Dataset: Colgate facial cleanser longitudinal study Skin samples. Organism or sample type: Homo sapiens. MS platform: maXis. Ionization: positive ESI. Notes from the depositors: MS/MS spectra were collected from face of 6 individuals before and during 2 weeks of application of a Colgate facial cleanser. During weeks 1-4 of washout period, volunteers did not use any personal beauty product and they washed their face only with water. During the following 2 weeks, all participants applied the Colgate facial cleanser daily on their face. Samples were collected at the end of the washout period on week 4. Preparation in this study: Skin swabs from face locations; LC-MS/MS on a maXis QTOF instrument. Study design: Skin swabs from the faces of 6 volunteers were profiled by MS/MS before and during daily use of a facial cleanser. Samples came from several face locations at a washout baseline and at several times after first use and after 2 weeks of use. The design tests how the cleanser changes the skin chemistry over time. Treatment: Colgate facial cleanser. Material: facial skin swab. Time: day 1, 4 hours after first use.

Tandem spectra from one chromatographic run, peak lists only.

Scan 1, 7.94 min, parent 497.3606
"497.3535","100";"381.2766","50";"495.3678","40";"382.3005","30";"423.2837","25";"382.2722","23";"123.0836","21";"439.3102","15";"495.5804","13";"494.3526","11"

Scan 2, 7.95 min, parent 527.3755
"467.3485","100";"527.3806","90";"187.1463","79";"151.1079","54";"329.2468","49";"449.3338","45";"175.1507","43";"468.3673","34";"407.3312","34";"313.1749","31"

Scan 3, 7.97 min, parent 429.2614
"429.2619","100";"427.3446","32";"411.3667","20";"281.2228","12";"275.8714","9";"380.3250","8";"201.1806","8";"121.1066","8";"95.0829","8";"324.3330","8"

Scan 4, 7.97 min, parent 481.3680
"481.3614","100";"479.3661","30";"463.3919","14";"224.1372","11";"223.1320","9";"209.1039","7";"239.1495","7";"235.1638","6";"279.2011","6";"81.0724","6"

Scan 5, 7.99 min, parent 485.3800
"482.3695","100";"311.2899","50";"241.1107","48";"122.0602","44";"219.1390","41";"385.2442","40";"466.2807","39";"269.1858","37";"221.1401","36";"121.1047","35"

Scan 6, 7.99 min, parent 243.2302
"215.2029","100";"95.0861","48";"97.0902","45";"117.0901","40"

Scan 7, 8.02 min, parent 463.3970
"463.3940","100";"239.1485","83";"311.2933","50";"133.0826","47";"85.0986","40";"312.2957","40";"447.3459","38";"445.3075","36";"223.0647","34";"127.1134","32"

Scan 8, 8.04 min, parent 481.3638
"481.3574","100";"479.3269","33";"173.1514","30";"463.3936","20";"175.1271","14";"223.1271","11";"231.1980","10";"479.2637","10";"133.0946","9";"193.1549","8"

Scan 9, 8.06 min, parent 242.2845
"139.0723","100"

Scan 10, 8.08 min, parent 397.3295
"379.3542","100";"380.3508","93";"237.2404","79";"113.0220","78";"377.2741","76";"135.1287","73";"269.1514","69";"281.2215","66";"225.1290","65";"253.2136","64"

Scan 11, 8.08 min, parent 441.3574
"441.3524","100";"127.1077","19";"439.3818","19";"219.1265","18";"175.1646","16";"109.0921","16";"107.0807","15";"401.0094","15";"439.3222","15";"322.1838","15"

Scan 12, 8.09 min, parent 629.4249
"629.4210","100";"427.3594","6";"363.1636","5";"571.4240","5";"441.3557","4";"586.4136","4";"289.1701","4";"149.1191","4";"626.4780","4";"133.0973","4"

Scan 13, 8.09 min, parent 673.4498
"671.4860","100";"657.4178","59";"407.1803","43";"113.0990","37";"408.1989","34";"518.4023","33";"615.4212","32";"417.2252","32";"389.1752","30";"233.1210","29"

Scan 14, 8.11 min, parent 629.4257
"629.4265","100";"627.4560","17";"612.4437","13";"611.3881","8";"571.4515","8";"81.0752","8";"318.1856","7";"157.1264","7";"143.0687","7";"275.1574","7"

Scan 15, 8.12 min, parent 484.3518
"173.1570","100";"482.3719","58";"115.1136","48";"233.1751","38";"175.1331","34";"231.1991","33";"174.1572","30";"481.3771","24";"482.4247","23";"214.1531","22"

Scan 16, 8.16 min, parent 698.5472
"311.2915","100";"698.5417","40";"312.3037","34";"313.3154","9";"617.4669","8";"289.1289","8";"638.5091","6";"682.4920","6";"681.5048","6";"389.2087","5"

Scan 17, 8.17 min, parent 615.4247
"615.4227","100";"397.3749","6";"613.4184","5";"315.1478","4";"124.0690","4";"409.2624","3";"205.1200","3";"613.3140","3";"175.1240","3";"331.1690","3"

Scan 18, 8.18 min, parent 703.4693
"701.4526","100";"700.5103","61";"401.1813","47";"701.5163","45";"210.0685","42";"419.2168","42";"309.1543","37";"643.2791","37";"517.3221","36";"129.0757","34"

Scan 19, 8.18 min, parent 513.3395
"513.3422","100";"297.2071","40";"510.2992","16";"511.3626","11";"208.1017","10";"303.1718","10";"123.0306","10";"331.2094","10";"237.1510","10";"307.1346","9"

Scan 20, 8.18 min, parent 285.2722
"267.1574","100";"153.1418","87";"283.2136","85";"93.0712","82";"82.0158","79";"229.2065","73";"223.2032","72";"209.2069","67";"131.0352","63";"85.1008","53"

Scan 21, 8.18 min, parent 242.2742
"223.1326","100"

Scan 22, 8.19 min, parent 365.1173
"334.2949","100";"97.0607","91";"363.2956","73";"240.1787","64";"363.2693","47";"363.2354","44";"147.1107","43";"261.1552","40";"305.1669","37";"347.2093","35"

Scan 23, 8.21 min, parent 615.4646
"173.1532","100";"613.4028","97";"224.0537","96";"613.4791","91";"453.3355","88";"393.2916","82";"234.1443","81";"167.0605","78";"408.2845","76";"613.4503","74"

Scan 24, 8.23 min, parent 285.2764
"285.2723","100";"111.1191","5";"249.2537","3";"266.2462","3";"163.1519","3";"195.1771","3";"261.8884","3";"125.1324","3";"187.1714","2";"269.2534","2"

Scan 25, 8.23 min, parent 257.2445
"257.2460","100";"229.2177","31";"247.2267","21";"139.1027","13";"223.2001","9";"167.1489","9";"248.2208","7";"163.1037","6";"89.0551","3"

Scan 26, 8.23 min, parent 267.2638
"85.1028","100";"209.0793","72";"209.1106","61";"251.2393","56";"95.0854","51";"109.0987","51";"111.1128","48";"179.0706","42";"237.2154","41";"267.2622","37"

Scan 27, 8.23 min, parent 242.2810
"195.1404","100";"85.0971","61"

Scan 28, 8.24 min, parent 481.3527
"481.3582","100";"209.0838","13";"479.3749","13";"479.3406","12";"149.0924","11";"463.4268","10";"106.0429","9";"137.0658","9";"161.1059","9";"356.3121","8"

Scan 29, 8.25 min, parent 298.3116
"257.2463","100";"229.2183","49";"115.0406","29";"279.2376","29";"230.2218","26";"226.0998","20";"167.1612","19";"258.2526","19";"279.2571","17";"275.2643","14"

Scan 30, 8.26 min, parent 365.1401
"365.1403","100";"269.2449","12";"293.2064","11";"284.1216","10";"251.1260","9";"157.1227","8";"145.0986","7";"251.1938","7";"317.3179","7";"171.0964","7"

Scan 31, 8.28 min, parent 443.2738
"443.2751","100";"187.1496","7";"441.3721","6";"425.4025","6";"423.3366","5";"209.1614","5";"427.3797","5";"440.3580","5";"161.1133","4";"131.0880","4"

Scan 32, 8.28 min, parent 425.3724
"425.3771","100";"203.1724","39";"231.2083","27";"205.1958","26";"143.0682","26";"173.1295","24";"407.3744","23";"268.2795","22";"125.0533","21";"159.1151","21"

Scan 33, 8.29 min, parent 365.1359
"223.1439","100";"135.0811","93";"171.1414","86";"346.1668","83";"123.1054","79";"363.2407","61";"309.1332","49";"175.1321","48";"141.1119","33";"275.2057","30"

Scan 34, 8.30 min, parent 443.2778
"443.2832","100";"441.3557","44";"217.1966","18";"229.1979","18";"99.1183","17";"441.2944","17";"247.2654","15";"371.2790","14";"167.1325","13";"163.1122","13"

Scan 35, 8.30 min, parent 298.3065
"257.2485","100";"109.1052","46";"161.1248","43";"119.0943","31";"279.2444","27";"229.2223","26";"150.1319","25";"233.2146","25";"239.0929","24";"183.1063","23"

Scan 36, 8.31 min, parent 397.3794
"243.2039","100";"273.2665","85";"95.0814","78";"147.1183","74";"285.2097","74";"395.3430","74";"123.1145","73";"262.2725","69";"161.1263","68";"215.1816","66"

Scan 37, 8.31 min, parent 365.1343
"167.1427","100";"363.2184","100";"296.1389","78";"363.3485","54";"277.1444","51";"222.1400","47";"348.2369","44";"175.1006","35";"109.0640","30"

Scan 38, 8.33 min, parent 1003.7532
"173.1530","100";"231.1967","79";"115.1104","48";"249.2054","33";"233.1711","25";"191.1658","24";"289.2386","21";"232.1992","19";"117.0888","15";"347.2738","15"

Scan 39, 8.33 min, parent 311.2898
"177.1686","100";"149.1246","87";"211.1324","82";"294.2764","82";"293.1943","75";"187.1516","74";"115.0743","71";"95.0725","70";"182.1582","66";"215.0970","66"

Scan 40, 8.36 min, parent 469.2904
"255.2690","100";"264.2538","99";"467.1841","82";"467.3542","71";"389.2905","69";"85.0304","66";"267.1991","65";"276.1888","65";"449.4202","63";"181.1050","62"

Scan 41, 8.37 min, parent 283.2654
"237.2409","100";"219.2118","92";"95.0890","42";"97.1120","40";"123.1181","40";"163.1512","39";"109.1062","31";"125.0980","31";"233.2456","27";"167.0928","26"

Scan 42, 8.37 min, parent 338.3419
"321.3224","100";"109.1050","31";"95.0887","30";"97.1005","24";"149.1361","22";"322.3248","20";"184.1663","19";"177.1645","18";"135.1136","16";"110.1071","16"

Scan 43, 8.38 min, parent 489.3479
"233.1188","100";"105.0671","11";"235.1253","11";"277.2248","11";"97.0582","10";"305.1425","10";"251.0988","10";"471.3667","10";"363.3211","9";"234.1619","8"

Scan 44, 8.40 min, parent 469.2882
"469.2852","100";"109.1021","5";"193.1221","4";"467.4340","4";"165.1843","3";"97.0694","3";"111.0765","3";"467.3878","3";"466.3267","3";"285.1964","3"

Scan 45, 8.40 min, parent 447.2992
"149.0565","100";"149.0779","62";"281.2528","60";"281.2236","54";"282.2432","27";"95.0955","22";"445.3484","19";"225.1728","16";"289.1821","16";"445.3203","16"

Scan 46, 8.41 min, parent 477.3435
"117.0594","100";"159.1359","97";"133.0705","96";"209.1261","96";"393.2963","96";"334.2226","94";"231.1095","87";"138.1312","84";"183.1816","74";"444.4709","74"

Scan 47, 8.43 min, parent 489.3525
"489.3506","100";"233.1041","54";"473.3090","33";"487.3711","32";"235.1270","30";"361.1930","29";"233.1363","26";"149.0629","22";"117.0941","20";"173.1577","18"

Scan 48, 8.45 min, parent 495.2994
"495.3005","100";"173.1119","6";"239.1318","6";"93.0744","5";"187.0958","5";"143.1013","5";"284.1677","5";"123.0390","5";"191.1111","5";"353.2868","5"

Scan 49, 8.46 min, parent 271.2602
"243.2300","100";"261.2539","23";"244.2331","12";"213.1179","12";"97.0685","11";"147.0561","10";"111.1138","10";"199.1585","8";"139.0967","8";"131.1253","8"

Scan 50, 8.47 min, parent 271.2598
"271.2578","100";"243.2299","79";"261.2457","43";"109.1063","23";"111.1186","16";"95.0778","16";"115.0650","16";"262.2421","15";"113.0556","14";"244.2224","14"

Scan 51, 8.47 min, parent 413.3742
"413.3703","100";"395.3866","50";"159.1246","34";"395.3479","30";"95.0825","28";"115.0773","23";"187.1396","21";"352.3524","20";"118.0952","19";"177.1224","19"

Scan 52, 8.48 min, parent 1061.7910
"173.1513","100";"231.1945","51";"115.1116","30";"289.2357","21";"1061.7987","15";"365.2866","13";"175.1298","12";"249.2035","9";"307.2452","8";"347.2709","7"

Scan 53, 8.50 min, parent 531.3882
"117.0912","100";"175.1336","56";"173.1528","38";"115.1123","32";"233.1747","25";"291.2195","15";"115.0776","14";"116.1168","9";"174.1580","5";"349.2529","4"

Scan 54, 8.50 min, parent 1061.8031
"173.1530","100";"231.1956","69";"115.1108","28";"249.2074","26";"289.2365","18";"1061.8062","17";"290.2379","16";"347.2829","15";"307.2460","13";"232.1958","12"

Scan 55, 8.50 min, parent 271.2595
"243.2287","100";"261.2470","19";"205.1897","17";"86.0989","15";"223.2087","12";"171.1340","11";"235.1937","5"

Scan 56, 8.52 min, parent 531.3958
"117.0907","100";"173.1492","41";"175.1291","36";"233.1712","26";"115.1107","16";"175.1538","15";"174.1498","9";"291.2119","9";"99.0840","7";"231.1935","7"

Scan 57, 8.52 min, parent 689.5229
"689.5135","100";"687.4681","23";"687.5336","17";"218.1922","12";"306.1771","11";"147.1185","11";"357.1959","11";"115.0690","10";"687.5746","10";"359.2453","10"

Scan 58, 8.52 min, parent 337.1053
"321.3470","100";"301.2052","94";"212.1893","91";"177.1554","89";"321.2875","84";"93.0770","81";"211.1643","77";"89.0646","75";"303.3041","71";"240.2791","68"

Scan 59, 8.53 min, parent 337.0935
"125.1397","100";"335.1907","85";"105.0657","79";"129.0885","64";"142.1253","59";"185.1764","56";"223.1468","50";"321.3013","49";"205.1934","48";"191.1784","47"

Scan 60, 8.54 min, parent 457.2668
"193.0678","100";"195.1320","81";"101.0520","79";"119.0960","76";"441.3642","72";"166.0938","68";"455.3545","63";"291.1979","62";"403.2672","62";"111.0445","61"
